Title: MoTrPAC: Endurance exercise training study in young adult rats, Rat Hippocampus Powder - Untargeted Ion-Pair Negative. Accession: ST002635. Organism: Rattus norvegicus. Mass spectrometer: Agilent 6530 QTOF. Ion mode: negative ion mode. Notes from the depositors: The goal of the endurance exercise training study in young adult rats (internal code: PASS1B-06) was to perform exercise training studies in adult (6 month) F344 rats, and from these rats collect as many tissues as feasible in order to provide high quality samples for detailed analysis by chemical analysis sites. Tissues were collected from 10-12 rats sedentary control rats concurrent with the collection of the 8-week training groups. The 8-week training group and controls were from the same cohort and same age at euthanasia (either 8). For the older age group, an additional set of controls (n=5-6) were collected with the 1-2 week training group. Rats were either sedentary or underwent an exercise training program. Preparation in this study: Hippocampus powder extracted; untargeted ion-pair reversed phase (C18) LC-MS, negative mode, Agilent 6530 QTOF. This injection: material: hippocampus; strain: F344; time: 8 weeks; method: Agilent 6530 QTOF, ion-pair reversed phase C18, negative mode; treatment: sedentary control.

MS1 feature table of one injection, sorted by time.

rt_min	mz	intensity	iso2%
8.03	459.990	2.5e3	-
8.03	1073.581	2.4e3	-
8.03	910.059	2.3e3	-
8.03	434.040	2.1e3	-
8.03	1126.038	2.0e3	-
8.03	461.945	1.9e3	-
8.03	917.564	1.7e3	-
8.03	902.555	1.7e3	-
8.03	1095.562	1.6e3	-
8.03	1099.078	1.6e3	-
8.03	1102.559	1.4e3	-
8.03	770.011	1.3e3	-
8.03	1106.044	1.1e3	-
8.05	1124.093	1.3e3	-
8.05	1093.108	1.2e3	-
8.07	1134.052	3.0e3	-
8.07	833.009	2.9e3	-
8.07	1091.575	2.7e3	-
8.07	763.008	2.1e3	-
8.07	1148.022	1.4e3	-
8.07	899.069	1.2e3	-
8.07	845.008	1.2e3	-
8.07	902.201	1.1e3	-
8.10	867.050	1.8e3	-
8.10	1119.123	1.6e3	-
8.10	848.035	1.4e3	-
8.10	791.054	1.2e3	-
8.12	911.029	1.8e3	-
8.12	852.041	1.2e3	-
8.12	854.048	1.1e3	-
8.13	721.057	2.0e3	-
8.15	699.073	1.7e3	-
8.30	116.928	1.1e3	-
8.30	296.082	1.1e3	-
8.32	59.015	1.1e3	-
8.33	134.047	1.5e3	-
8.35	434.072	2.1e3	-
8.38	130.945	1.8e3	-
8.38	611.141	1.0e3	-
8.42	658.262	1.1e3	-
8.43	983.994	3.3e3	-
8.43	505.001	1.3e3	-
8.45	61.989	4.5e3	-
8.48	1163.107	2.9e3	-
8.48	1097.102	2.5e3	-
8.48	461.997	2.1e3	-
8.48	1101.119	1.8e3	-
8.48	670.093	1.7e3	-
8.48	608.031	1.7e3	-
8.50	63.454	4.0e3	-
8.50	1081.141	3.7e3	-
8.50	899.624	3.0e3	-
8.50	885.624	2.9e3	-
8.50	738.085	2.8e3	-
8.50	368.038	2.7e3	-
8.50	63.293	2.5e3	-
8.50	65.233	1.9e3	-
8.50	516.050	1.8e3	-
8.50	1080.137	1.7e3	-
8.50	1057.181	1.6e3	-
8.50	1140.103	1.5e3	-
8.50	1161.142	1.5e3	-
8.50	1087.152	1.3e3	-
8.50	96.970	1.3e3	-
8.50	795.066	1.3e3	-
8.50	628.090	1.2e3	-
8.50	953.145	1.2e3	-
8.50	63.079	1.1e3	-
8.52	61.696	3.9e3	-
8.52	1059.155	3.5e3	-
8.52	59.802	3.4e3	-
8.52	731.078	2.5e3	-
8.52	889.133	2.5e3	-
8.52	62.280	2.5e3	-
8.52	61.009	2.4e3	-
8.52	80.684	2.2e3	-
8.52	78.960	2.0e3	-
8.52	63.401	1.8e3	-
8.52	982.018	1.8e3	-
8.52	61.538	1.8e3	-
8.52	100.938	1.6e3	-
8.52	897.117	1.5e3	-
8.52	126.576	1.4e3	-
8.52	61.274	1.4e3	-
8.52	81.989	1.4e3	-
8.52	75.138	1.3e3	-
8.52	62.445	1.2e3	-
8.52	93.959	1.2e3	-
8.52	76.174	1.2e3	-
8.52	108.779	1.1e3	-
8.52	886.125	1.1e3	-
8.53	59.880	4.1e3	-
8.53	60.009	4.0e3	-
8.53	60.037	3.7e3	-
8.53	61.115	3.2e3	-
8.53	61.062	3.2e3	-
8.53	79.267	2.9e3	-
8.53	61.776	2.5e3	-
8.53	80.624	2.3e3	-
8.53	61.221	2.2e3	-
8.53	100.807	2.1e3	-
8.53	89.836	2.1e3	-
8.53	100.743	2.0e3	-
8.53	79.149	1.8e3	-
8.53	89.790	1.8e3	-
8.53	81.811	1.7e3	-
8.53	90.813	1.7e3	-
8.53	319.037	1.7e3	-
8.53	1013.166	1.7e3	-
8.53	60.952	1.5e3	-
8.53	80.445	1.4e3	-
8.53	125.408	1.4e3	-
8.53	74.189	1.4e3	-
8.53	102.041	1.2e3	-
8.53	211.002	1.2e3	-
8.53	60.195	1.2e3	-
8.53	125.868	1.2e3	-
8.53	126.472	1.2e3	-
8.53	91.981	1.1e3	-
8.55	61.167	3.6e3	-
8.55	59.910	3.6e3	-
8.55	60.116	3.5e3	-
8.55	89.743	3.2e3	-
8.55	80.564	3.0e3	-
8.55	124.244	3.0e3	-
8.55	80.507	2.9e3	-
8.55	59.853	2.7e3	-
8.55	79.385	2.6e3	-
8.55	60.063	2.3e3	-
8.55	100.677	2.1e3	-
8.55	89.651	2.0e3	-
8.55	102.172	1.9e3	-
8.55	62.386	1.8e3	-
8.55	75.220	1.8e3	-
8.55	707.136	1.7e3	-
8.55	688.506	1.6e3	-
8.55	443.986	1.5e3	-
8.55	64.638	1.4e3	-
8.55	124.458	1.4e3	-
8.55	107.579	1.3e3	-
8.55	93.768	1.2e3	-
8.55	1054.202	1.2e3	-
8.55	75.091	1.2e3	-
8.55	90.860	1.1e3	-
8.55	61.960	1.1e3	-
8.55	82.048	1.0e3	-
8.55	62.015	1.0e3	-
8.55	583.226	1.0e3	-
8.55	1162.141	1.0e3	-
8.55	103.546	9.8e2	-
8.57	61.617	3.4e3	-
8.57	587.149	3.2e3	-
8.57	504.045	3.1e3	-
8.57	91.793	2.3e3	-
8.57	62.332	2.2e3	-
8.57	81.871	2.1e3	-
8.57	61.855	1.9e3	-
8.57	666.103	1.9e3	-
8.57	749.040	1.7e3	-
8.57	125.728	1.6e3	-
8.57	81.930	1.6e3	-
8.57	91.888	1.6e3	-
8.57	61.656	1.5e3	-
8.57	125.939	1.4e3	-
8.57	60.747	1.4e3	-
8.57	80.742	1.4e3	-
8.57	89.929	1.3e3	-
8.57	54.575	1.2e3	-
8.57	63.133	1.1e3	-
8.58	888.632	3.5e3	-
8.58	1059.657	3.4e3	-
8.58	896.617	2.9e3	-
8.58	62.226	2.3e3	-
8.58	797.103	2.1e3	-
8.58	792.092	2.0e3	-
8.58	558.065	1.8e3	-
8.58	83.184	1.7e3	-
8.58	814.074	1.7e3	-
8.58	127.430	1.6e3	-
8.58	83.246	1.5e3	-
8.58	51.228	1.3e3	-
8.58	52.855	1.2e3	-
8.58	62.492	1.2e3	-
8.58	63.345	1.2e3	-
8.58	60.829	1.2e3	-
8.58	576.075	1.1e3	-
8.58	91.747	1.1e3	-
8.58	538.084	9.9e2	-
8.60	1160.139	4.0e3	-
8.60	900.124	3.1e3	-
8.60	1084.647	3.1e3	-
8.60	1081.640	2.6e3	-
8.60	793.046	2.4e3	-
8.60	1070.651	2.3e3	-
8.60	819.085	2.2e3	-
8.60	1063.669	2.1e3	-
8.60	1092.132	1.7e3	-
8.60	64.745	1.5e3	-
8.60	1082.141	1.4e3	-
8.60	718.107	1.4e3	-
8.60	809.057	1.2e3	-
8.60	52.926	1.2e3	-
8.60	65.395	1.2e3	-
8.60	778.092	1.2e3	-
8.60	64.421	1.1e3	-
8.60	68.850	1.0e3	-
8.60	53.002	1.0e3	-
8.60	451.042	1.0e3	-
8.62	1096.103	4.1e3	-
8.62	606.086	3.9e3	-
8.62	526.028	3.2e3	-
8.62	586.047	1.6e3	-
8.62	507.021	1.3e3	-
8.62	1134.622	1.2e3	-
8.62	710.118	1.2e3	-
8.62	907.611	1.1e3	-
8.63	813.074	4.2e3	-
8.63	1100.118	3.7e3	-
8.63	794.061	3.6e3	-
8.63	1163.105	2.9e3	-
8.63	1182.122	2.4e3	-
8.63	1118.085	2.0e3	-
8.63	835.058	2.0e3	-
8.63	453.015	1.7e3	-
8.63	942.112	1.6e3	-
8.65	450.041	4.3e3	-
8.65	513.037	3.7e3	-
8.65	516.012	3.3e3	-
8.65	1106.128	3.0e3	-
8.65	1185.091	2.3e3	-
8.65	816.045	2.1e3	-
8.65	879.041	1.9e3	-
8.65	529.004	1.7e3	-
8.65	915.108	1.6e3	-
8.65	815.024	1.4e3	-
8.65	537.994	1.4e3	-
8.65	822.061	1.3e3	-
8.65	975.132	1.1e3	-
8.65	1123.094	1.1e3	-
8.65	1184.070	1.1e3	-
8.67	885.056	4.0e3	-
8.67	1011.311	2.1e3	-
8.67	617.021	1.9e3	-
8.67	614.048	1.3e3	-
8.67	1191.106	1.2e3	-
8.67	1051.947	1.2e3	-
8.68	532.044	3.7e3	-
8.68	535.019	2.0e3	-
8.68	970.033	1.9e3	-
8.68	920.035	1.3e3	-
8.68	600.989	1.2e3	-
8.68	917.052	1.0e3	-
8.68	611.005	9.8e2	-
8.73	875.200	1.1e3	-
8.75	853.219	1.8e3	-
8.77	506.156	4.3e3	11
8.77	306.077	2.3e3	-
8.78	528.139	1.2e3	-
8.80	61.989	3.8e3	-
8.80	130.945	1.5e3	-
8.88	463.011	1.1e3	-
8.95	675.108	2.4e3	-
8.95	413.022	2.0e3	-
8.97	328.046	1.9e3	-
8.97	528.139	1.5e3	-
8.97	410.049	1.2e3	-
8.98	984.163	2.7e3	-
8.98	677.094	1.7e3	-
9.00	306.077	4.4e3	-
9.00	753.083	1.9e3	-
9.00	1118.307	1.7e3	-
9.00	671.075	1.6e3	-
9.00	740.085	1.4e3	-
9.00	871.175	1.2e3	-
9.00	975.203	1.1e3	-
9.00	1102.749	1.1e3	-
9.00	1113.734	1.0e3	-
9.00	1140.293	1.0e3	-
9.02	844.359	2.3e3	36
9.02	939.203	1.5e3	-
9.02	1090.752	1.5e3	-
9.02	950.189	1.2e3	-
9.03	667.066	2.7e3	46
9.03	802.313	1.1e3	-
9.03	928.213	1.0e3	-
9.03	1092.256	1.0e3	-
9.05	652.172	4.2e3	-
9.05	929.212	1.2e3	-
9.06	275.091	1.5e3	-
9.08	731.103	1.5e3	-
9.08	948.175	1.5e3	-
9.10	261.074	2.7e3	-
9.10	961.204	1.5e3	-
9.10	395.088	1.2e3	-
9.10	1091.750	1.0e3	-
9.10	733.051	1.0e3	-
9.11	1007.240	2.5e3	-
9.11	773.197	1.9e3	-
9.11	1166.272	1.5e3	-
9.11	651.096	1.5e3	-
9.11	661.128	1.2e3	-
9.13	247.058	2.3e3	-
9.13	881.193	1.3e3	-
9.15	1097.254	3.1e3	38
9.16	1038.022	3.4e3	-
9.16	117.019	2.3e3	-
9.16	1119.236	1.7e3	-
9.18	1148.220	1.8e3	-
9.20	279.010	1.4e3	-
9.20	397.036	1.4e3	-
9.20	1170.208	1.2e3	-
9.21	866.144	4.2e3	-
9.21	304.061	2.8e3	-
9.21	1033.216	2.1e3	-
9.23	1077.181	2.2e3	71
9.23	632.099	1.4e3	-
9.25	1055.198	2.4e3	94
9.25	768.127	1.7e3	-
9.25	557.093	1.3e3	-
9.25	769.087	1.2e3	-
9.25	888.125	1.1e3	-
9.26	236.024	2.2e3	-
9.26	61.989	2.2e3	-
9.26	1035.212	1.6e3	-
9.26	890.122	1.4e3	-
9.26	860.129	1.1e3	-
9.26	862.132	9.9e2	-
9.28	824.177	3.9e3	-
9.28	868.140	2.8e3	-
9.28	931.136	2.0e3	-
9.28	720.100	2.0e3	-
9.28	783.095	1.9e3	-
9.28	953.117	1.6e3	-
9.28	711.105	1.2e3	-
9.30	815.105	3.3e3	-
9.30	717.125	2.3e3	-
9.30	322.045	2.0e3	-
9.30	805.076	1.3e3	-
9.30	714.086	1.1e3	-
9.31	798.066	3.7e3	-
9.31	672.007	3.5e3	-
9.31	711.029	3.2e3	-
9.31	669.033	2.2e3	-
9.31	820.048	1.8e3	-
9.31	642.019	1.5e3	-
9.31	973.117	1.4e3	-
9.31	951.130	1.4e3	-
9.31	796.008	1.0e3	-
9.31	648.037	1.0e3	-
9.33	934.095	1.6e3	-
9.33	912.110	1.2e3	-
9.35	599.194	4.1e3	-
9.35	133.015	2.9e3	-
9.35	1177.196	2.8e3	-
9.35	1197.049	2.0e3	-
9.35	1169.053	1.2e3	-
9.35	1191.035	1.1e3	-
9.36	1054.018	1.6e3	-
9.38	981.086	3.3e3	-
9.38	664.973	2.4e3	-
9.38	778.046	2.4e3	-
9.38	823.081	1.8e3	-
9.38	810.170	1.5e3	-
9.40	1010.080	1.2e3	-
9.41	643.117	3.8e3	-
9.41	819.073	2.8e3	-
9.41	994.117	2.2e3	-
9.41	841.058	1.5e3	-
9.41	975.110	1.5e3	-
9.41	1142.115	9.8e2	-
9.43	1016.097	1.7e3	-
9.45	742.113	2.4e3	-
9.45	953.136	2.0e3	33
9.45	325.071	1.6e3	-
9.45	755.111	1.4e3	-
9.45	913.115	9.9e2	-
9.46	931.162	2.8e3	-
9.46	732.067	1.4e3	-
9.46	1038.083	1.4e3	-
9.46	890.135	1.3e3	-
9.48	346.056	2.9e3	-
9.48	499.129	2.0e3	-
9.48	546.105	1.1e3	-
9.48	522.106	1.0e3	-
9.50	976.116	1.3e3	-
9.50	477.148	1.0e3	-
9.51	521.105	3.2e3	-
9.51	130.052	1.9e3	-
9.51	175.045	1.8e3	-
9.51	782.142	1.6e3	-
9.51	1195.148	1.5e3	-
9.51	998.101	1.2e3	-
9.51	505.062	1.1e3	-
9.51	1176.112	9.8e2	-
9.53	580.057	2.2e3	80
9.53	1026.100	2.0e3	-
9.53	937.146	1.7e3	-
9.53	1044.093	1.7e3	-
9.53	740.116	1.6e3	-
9.53	1177.153	1.5e3	-
